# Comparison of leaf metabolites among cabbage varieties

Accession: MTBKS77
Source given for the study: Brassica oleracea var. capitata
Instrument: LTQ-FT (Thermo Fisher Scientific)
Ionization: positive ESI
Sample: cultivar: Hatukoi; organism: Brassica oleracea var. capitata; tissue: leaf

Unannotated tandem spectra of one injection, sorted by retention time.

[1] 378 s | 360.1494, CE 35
strong (>30%): 325.0511
medium (5-30%): 180.0210 289.0784 324.3950 342.0613 342.8995
weak (<5%): 145.0032 163.0952 198.1579 306.8136

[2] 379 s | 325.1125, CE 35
strong (>30%): 288.8849
medium (5-30%): 127.1182 145.0822 162.9261 253.1014 258.9786 271.0799 288.2379 307.0640
weak (<5%): 258.0685

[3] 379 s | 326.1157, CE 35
strong (>30%): 271.9925 290.0673
medium (5-30%): 127.1221 162.9555 164.0602 254.1340 259.9279 269.1753 282.0943 308.0799

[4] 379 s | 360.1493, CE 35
strong (>30%): 324.9736
medium (5-30%): 180.0677 198.0803 288.8770 324.3523 342.0724 342.9217
weak (<5%): 145.0187 163.0126 288.0730

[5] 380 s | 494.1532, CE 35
strong (>30%): 152.1008
medium (5-30%): 313.6832 475.9008
weak (<5%): 314.3188 403.8742

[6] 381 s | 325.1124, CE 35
strong (>30%): 288.8819
medium (5-30%): 127.0565 145.0014 162.9841 252.9919 258.8965 268.2374 271.0388 287.7903 306.9973

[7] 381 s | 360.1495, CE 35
strong (>30%): 324.8982
medium (5-30%): 180.1499 289.0855 323.8325 342.6609
weak (<5%): 145.0696 163.1623 198.2019 276.7469 341.8412

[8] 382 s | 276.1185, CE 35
strong (>30%): 130.0972 147.1338
weak (<5%): 259.1046

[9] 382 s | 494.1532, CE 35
strong (>30%): 152.0606
medium (5-30%): 313.8119 331.0906
weak (<5%): 331.8774 475.7888

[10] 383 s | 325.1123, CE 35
strong (>30%): 288.7822
medium (5-30%): 127.1066 145.0641 162.9135 253.0451 258.9821 268.1911 269.1989 270.9654 306.9327

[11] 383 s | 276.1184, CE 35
strong (>30%): 130.1465 147.1825
weak (<5%): 241.1817 259.1147

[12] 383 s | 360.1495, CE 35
strong (>30%): 324.9160 342.9560
medium (5-30%): 163.0606 180.0832 198.0092 288.9868 306.6812 324.1929 342.1450
weak (<5%): 127.1135

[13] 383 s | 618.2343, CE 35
strong (>30%): 276.0819 399.4216 405.7784 475.8356 543.4277 600.8137
medium (5-30%): 419.0410 599.3527

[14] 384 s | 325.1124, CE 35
strong (>30%): 271.0829 288.8755
medium (5-30%): 127.0640 145.0078 162.9865 252.9281 258.9058 268.2162 288.1744 307.0364

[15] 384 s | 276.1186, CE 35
strong (>30%): 130.1532 147.0889
weak (<5%): 259.1940

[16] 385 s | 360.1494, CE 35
strong (>30%): 324.8739 342.9406
medium (5-30%): 163.0652 180.0603 198.1558 289.0671 306.9496 324.2522 342.2114
weak (<5%): 145.0800

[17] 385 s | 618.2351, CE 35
strong (>30%): 289.2749 335.1658 337.1084 422.3600 463.5072 490.8601 525.0840 574.5089 586.2943 599.6957

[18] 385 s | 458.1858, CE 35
strong (>30%): 134.0608 205.4287 288.9945 295.8853

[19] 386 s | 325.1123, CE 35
strong (>30%): 270.9934 288.8304
medium (5-30%): 127.1556 144.9683 163.1340 253.1429 258.7820 268.2208 288.1471 306.9891

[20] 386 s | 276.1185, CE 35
strong (>30%): 130.1459 147.0917
weak (<5%): 259.1830

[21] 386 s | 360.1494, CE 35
strong (>30%): 324.7322 342.7855
medium (5-30%): 127.1264 180.1833 288.8841 306.8798 323.8926 342.1045
weak (<5%): 162.9801 276.7231

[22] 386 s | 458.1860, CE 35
strong (>30%): 134.0212 277.9125 325.3914
medium (5-30%): 441.0558

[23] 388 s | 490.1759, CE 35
strong (>30%): 148.0879
medium (5-30%): 309.9409
weak (<5%): 471.7922

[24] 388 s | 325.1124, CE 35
strong (>30%): 271.0499 288.9684
medium (5-30%): 127.0713 145.0502 162.9795 259.0145 268.1513 269.2509 288.2704 306.8850

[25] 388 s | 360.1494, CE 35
strong (>30%): 324.3241 324.9966 342.8388
medium (5-30%): 163.0100 180.0884 198.1396 258.7502 289.0857 306.9590
weak (<5%): 127.0875

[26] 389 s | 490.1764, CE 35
strong (>30%): 148.1565
medium (5-30%): 309.8447 327.7670
weak (<5%): 288.9820 324.8494 342.7697 471.9304

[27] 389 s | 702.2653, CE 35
strong (>30%): 242.2536
medium (5-30%): 378.0644

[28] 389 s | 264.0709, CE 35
strong (>30%): 245.9653
medium (5-30%): 228.1459
weak (<5%): 200.1694

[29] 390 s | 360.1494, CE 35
strong (>30%): 324.8178 342.7401
medium (5-30%): 163.0150 180.0919 289.0147 306.7289 324.0363
weak (<5%): 145.0360 198.1385 258.8404

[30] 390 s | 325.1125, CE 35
strong (>30%): 268.1857 271.0387 288.9434
medium (5-30%): 127.0767 145.1181 162.9802 253.0173 258.9954 269.2847 288.2999

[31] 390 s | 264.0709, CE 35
strong (>30%): 246.0504
medium (5-30%): 228.0403
weak (<5%): 200.1732

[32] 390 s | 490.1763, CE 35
strong (>30%): 148.0702
medium (5-30%): 309.8316 327.8616
weak (<5%): 289.0287 325.0381 327.1609 471.9733

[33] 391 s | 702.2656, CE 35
strong (>30%): 309.3903

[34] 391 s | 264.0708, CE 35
strong (>30%): 246.0627
medium (5-30%): 228.0451
weak (<5%): 200.0912

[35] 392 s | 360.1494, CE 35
strong (>30%): 324.8878 342.8503
medium (5-30%): 180.0844 288.9961 306.8070 324.2353 341.9384
weak (<5%): 127.1033 162.9850 198.1222

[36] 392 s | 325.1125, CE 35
strong (>30%): 268.1867 269.2168 289.0008
medium (5-30%): 127.1635 144.9516 163.0171 253.0939 259.0145 270.9412 288.1917

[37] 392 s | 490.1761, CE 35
strong (>30%): 148.1147
weak (<5%): 288.8502 310.0951 324.7914 327.8057 472.0846

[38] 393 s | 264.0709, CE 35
strong (>30%): 245.9988
medium (5-30%): 228.0992
weak (<5%): 200.0446 218.1823

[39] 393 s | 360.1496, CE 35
strong (>30%): 324.9597 342.8429
medium (5-30%): 180.1410 198.0773 289.0273 306.7364 324.2395 342.2059
weak (<5%): 163.0275 276.8050

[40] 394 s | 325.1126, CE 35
strong (>30%): 268.1642 269.1804
medium (5-30%): 288.9303
weak (<5%): 163.0225 212.2024 258.7917 270.8956 282.0269 288.0712 307.1572

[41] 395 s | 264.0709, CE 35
strong (>30%): 246.0136
medium (5-30%): 228.0607
weak (<5%): 200.1625

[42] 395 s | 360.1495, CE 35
strong (>30%): 324.9742 342.7110
medium (5-30%): 180.0454 289.0575 306.9609 324.1601
weak (<5%): 127.1329 163.0561 198.1000 258.9906

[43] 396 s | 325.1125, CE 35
strong (>30%): 268.1786 269.1417
medium (5-30%): 271.0312 282.0846 288.9413
weak (<5%): 145.0145 163.1596 212.2156 288.3095 307.0471

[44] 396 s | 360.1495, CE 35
strong (>30%): 324.8662 342.8844
medium (5-30%): 180.1007 198.1056 288.9260 306.8688 324.1463 342.0783
weak (<5%): 163.0872 276.7647

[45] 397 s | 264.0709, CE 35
strong (>30%): 245.9778
medium (5-30%): 228.0301
weak (<5%): 134.1003 200.1632 218.2182

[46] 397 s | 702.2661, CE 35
strong (>30%): 420.0181 522.0750 540.1079 652.8583 685.2443
medium (5-30%): 328.3898 371.9998 429.0833 684.0931

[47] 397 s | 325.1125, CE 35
strong (>30%): 268.2124 269.1831
medium (5-30%): 288.7502
weak (<5%): 145.0519 163.0527 212.1458 213.1233 271.0471 281.9830 306.9893

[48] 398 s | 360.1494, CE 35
strong (>30%): 324.9695 342.9004
medium (5-30%): 163.0511 180.1190 198.0908 289.0180 307.0542 324.2765 342.2132
weak (<5%): 127.1283

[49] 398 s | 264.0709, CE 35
strong (>30%): 246.1003
medium (5-30%): 228.0148 245.2593
weak (<5%): 134.1405 174.0719 200.0884 218.2196

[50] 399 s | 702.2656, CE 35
strong (>30%): 380.9232 398.3429 521.9053 540.0791 667.6101 685.2771
medium (5-30%): 403.1841 472.1655 504.2234 525.2153

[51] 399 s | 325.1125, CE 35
strong (>30%): 268.1664 269.1994
medium (5-30%): 271.1287 289.0095
weak (<5%): 145.0936 163.0851 212.1783 258.7928 288.3569 307.1048

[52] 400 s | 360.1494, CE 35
strong (>30%): 324.8605 342.8798
medium (5-30%): 163.0511 180.0365 198.1794 289.1041 307.0255 324.1693 342.1650
weak (<5%): 145.1051

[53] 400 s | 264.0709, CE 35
strong (>30%): 246.0493
medium (5-30%): 200.1880 228.0562 245.1465
weak (<5%): 134.1421 216.0267 218.0593 229.1193

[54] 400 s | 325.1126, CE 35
strong (>30%): 268.1470 269.2474
medium (5-30%): 288.8214 307.0331
weak (<5%): 162.9887 212.1165 259.0067 270.9878 279.0949 282.0568

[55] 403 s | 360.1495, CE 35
strong (>30%): 324.8189 342.8585
medium (5-30%): 162.9211 180.0080 198.0283 288.8685 306.7117 324.0371 342.1541
weak (<5%): 276.9267

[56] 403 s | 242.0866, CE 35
strong (>30%): 198.1096 224.0790 224.9527
medium (5-30%): 180.0728 188.9859 206.8178
weak (<5%): 138.0506 206.2142

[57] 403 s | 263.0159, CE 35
strong (>30%): 245.1188
medium (5-30%): 185.0949 203.0287 217.1044 226.9606 228.0575
weak (<5%): 129.8614 148.1517 199.2213 246.0498

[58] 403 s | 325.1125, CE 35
strong (>30%): 268.2276 269.2173
medium (5-30%): 289.0503 307.0793
weak (<5%): 145.0752 147.1725 163.0061 212.1561 271.0326 288.3288

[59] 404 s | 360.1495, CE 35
strong (>30%): 324.8981 342.9779
medium (5-30%): 145.0346 180.0375 198.0665 289.0095 306.8969 324.0952 342.3144
weak (<5%): 163.0191

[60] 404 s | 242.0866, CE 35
strong (>30%): 180.1691 198.1171 224.0635 224.9696
medium (5-30%): 152.1938 189.0190 206.8315
weak (<5%): 138.0454 206.0660

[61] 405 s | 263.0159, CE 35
strong (>30%): 245.1079
medium (5-30%): 185.1938 203.1312 217.1850 227.0393 228.0802
weak (<5%): 199.1554 202.1378 210.0157 246.2684

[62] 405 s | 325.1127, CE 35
strong (>30%): 268.1773 269.1755
medium (5-30%): 271.0799 288.7733 306.9849
weak (<5%): 147.1866 163.0356 212.1287 279.0802 282.1367

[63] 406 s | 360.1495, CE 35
strong (>30%): 325.0541 342.8961
medium (5-30%): 136.1749 163.0117 180.0446 198.0229 288.9844 307.0616 342.0220
weak (<5%): 127.1151

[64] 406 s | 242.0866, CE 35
strong (>30%): 198.0888 224.0567 224.9424
medium (5-30%): 152.1655 156.1852 180.1483 188.9713 207.0354
weak (<5%): 138.0980

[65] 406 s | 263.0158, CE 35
strong (>30%): 245.0982
medium (5-30%): 147.1553 148.1306 185.1563 203.0158 217.0379 227.0750 228.1117
weak (<5%): 134.1357 199.1526

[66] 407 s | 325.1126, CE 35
strong (>30%): 268.1992
medium (5-30%): 269.2244 288.8356 306.9785
weak (<5%): 163.0822 212.1036 253.2985 271.0294 279.0757 282.1123

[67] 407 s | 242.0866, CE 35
strong (>30%): 198.1576 224.0227 224.8919
medium (5-30%): 110.1057 152.1811 156.1070 180.0730 188.9966 206.7853
weak (<5%): 138.1378

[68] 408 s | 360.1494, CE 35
strong (>30%): 324.9283 342.8369
medium (5-30%): 136.0756 180.0387 197.9968 288.9116 306.9092 324.2103 342.0247
weak (<5%): 163.0898

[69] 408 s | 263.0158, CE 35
strong (>30%): 245.0812
medium (5-30%): 134.0817 147.1785 217.1828 227.1323 228.1476
weak (<5%): 185.1485 202.9335 210.1665 246.1500

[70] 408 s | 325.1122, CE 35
strong (>30%): 268.2198
medium (5-30%): 269.2108 288.9874
weak (<5%): 162.9606 212.2228 213.0130 271.0800 279.0355 288.2426 306.9052

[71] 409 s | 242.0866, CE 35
strong (>30%): 198.1747 224.0452 224.9600
medium (5-30%): 110.1305 152.1182 156.1851 180.0856 189.0190 207.0268

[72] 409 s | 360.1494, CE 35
strong (>30%): 136.1316 325.0712 342.8722
medium (5-30%): 119.1272 180.1951 198.0951 288.7850 306.8080 324.3397 341.9166

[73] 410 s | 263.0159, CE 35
strong (>30%): 227.0952 245.1337
medium (5-30%): 130.1081 147.1717 148.0994 185.0560 199.1763 203.1068 217.1154 228.0742

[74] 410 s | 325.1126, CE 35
strong (>30%): 268.1416 269.2495
medium (5-30%): 212.2253
weak (<5%): 213.0823 282.0834 288.9445 306.9713

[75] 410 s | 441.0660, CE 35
strong (>30%): 312.0819 343.8760 423.1192 423.7496
medium (5-30%): 279.2473 292.1060 308.8129 315.3091 405.1483 410.9727

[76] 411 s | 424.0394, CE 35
strong (>30%): 308.1219 343.9372 356.0783
medium (5-30%): 235.1156 259.3266 321.8521 337.0805 370.3698 406.1987 406.9567

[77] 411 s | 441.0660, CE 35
strong (>30%): 271.1451 423.3230 424.0532
medium (5-30%): 292.3534 312.1342 321.3409 326.8359 351.0473 367.7671 409.0514

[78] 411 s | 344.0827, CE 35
strong (>30%): 182.0475
medium (5-30%): 132.0243 311.0541
weak (<5%): 262.0564 325.9927

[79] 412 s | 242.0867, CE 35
strong (>30%): 180.1748 198.0964 224.0359 224.9061
medium (5-30%): 110.1418 152.1999 156.1376 189.0025 207.0527
weak (<5%): 177.1647

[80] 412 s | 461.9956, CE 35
strong (>30%): 382.1150
weak (<5%): 220.0287 299.9466 443.3241

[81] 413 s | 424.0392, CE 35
strong (>30%): 343.9712 375.9200 406.1129 414.1490
medium (5-30%): 224.9990 262.2483 308.3181 349.3839

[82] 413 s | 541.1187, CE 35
strong (>30%): 344.0202 460.7589
medium (5-30%): 325.9096 368.3101 378.8776 423.9188 477.3764
weak (<5%): 182.0894 339.0898

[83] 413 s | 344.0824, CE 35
strong (>30%): 182.1114
medium (5-30%): 132.1284 150.0852 311.1008 326.2379
weak (<5%): 212.1583 246.0583 261.9763 276.0729 310.3459

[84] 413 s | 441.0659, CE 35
strong (>30%): 265.1534 278.1720 312.2749 366.2224 376.9939 422.4229 424.1415
medium (5-30%): 251.1345 322.1520 343.0951

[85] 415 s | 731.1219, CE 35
strong (>30%): 308.1049 650.8435
medium (5-30%): 462.9360 472.7792 490.2353 598.1561 650.0765 713.3139
weak (<5%): 346.1946 580.7079

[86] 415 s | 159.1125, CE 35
strong (>30%): 141.0570
medium (5-30%): 97.0858 127.1428 131.1490
weak (<5%): 105.0600 112.0580 116.0934 130.1211 144.1253

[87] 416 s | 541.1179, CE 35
strong (>30%): 343.8347 378.9529 426.3818 460.0064 460.9087
medium (5-30%): 164.2144 182.1482 331.9683 410.0744 523.0809

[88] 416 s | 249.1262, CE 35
strong (>30%): 118.1241
weak (<5%): 115.1535 173.0104 231.1393

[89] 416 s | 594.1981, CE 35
strong (>30%): 352.0662 381.1501
medium (5-30%): 333.1096 334.1757 339.0743 349.1443 350.2084 382.3760 413.4634 549.1291

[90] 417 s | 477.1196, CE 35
strong (>30%): 359.8193 378.4669 396.2652 397.0260 459.2576
medium (5-30%): 276.8742 279.7513 314.8043 343.0654 372.3053

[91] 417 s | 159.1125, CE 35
strong (>30%): 141.0446
medium (5-30%): 127.0346 131.1601
weak (<5%): 76.9793 98.9863 115.0422

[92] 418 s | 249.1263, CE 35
strong (>30%): 118.0996
medium (5-30%): 173.1815
weak (<5%): 115.0495 231.0240

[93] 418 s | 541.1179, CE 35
strong (>30%): 182.1714 460.6600 476.7453
medium (5-30%): 282.0901 378.1420 379.0701 410.3433 411.9890 426.2717 461.4346

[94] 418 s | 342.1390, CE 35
strong (>30%): 274.1007 310.0244
medium (5-30%): 213.0297 245.1895 314.0752 323.3785 324.1205
weak (<5%): 289.0464 306.0270 312.0039

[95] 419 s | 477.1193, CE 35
strong (>30%): 301.1827 360.1507 397.0650 459.2575
medium (5-30%): 164.0208 218.0497 244.1229 362.3866 439.8046 458.3835

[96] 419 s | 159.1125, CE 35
strong (>30%): 141.1350
medium (5-30%): 127.0471 142.0546
weak (<5%): 77.0736 115.1352 144.0991

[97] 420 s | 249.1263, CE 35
strong (>30%): 173.1126
medium (5-30%): 175.1431 231.1693
weak (<5%): 86.0207 148.0910 159.1870 187.1861 193.1515 203.0293 221.2399

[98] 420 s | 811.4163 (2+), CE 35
strong (>30%): 680.0984 736.6027
medium (5-30%): 666.0751 680.9702 722.6454 737.4956 787.8369 788.4520 1164.5409 1165.5094

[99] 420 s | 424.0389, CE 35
strong (>30%): 277.2012 293.0092 295.0081 306.9531 349.0695 379.8711 405.9419 415.7272
medium (5-30%): 179.1392 420.9993

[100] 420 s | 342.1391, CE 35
strong (>30%): 118.1459 274.0283 309.9990
medium (5-30%): 309.3454 314.1893 324.0822 333.3667
weak (<5%): 245.1500 284.8431 295.9303
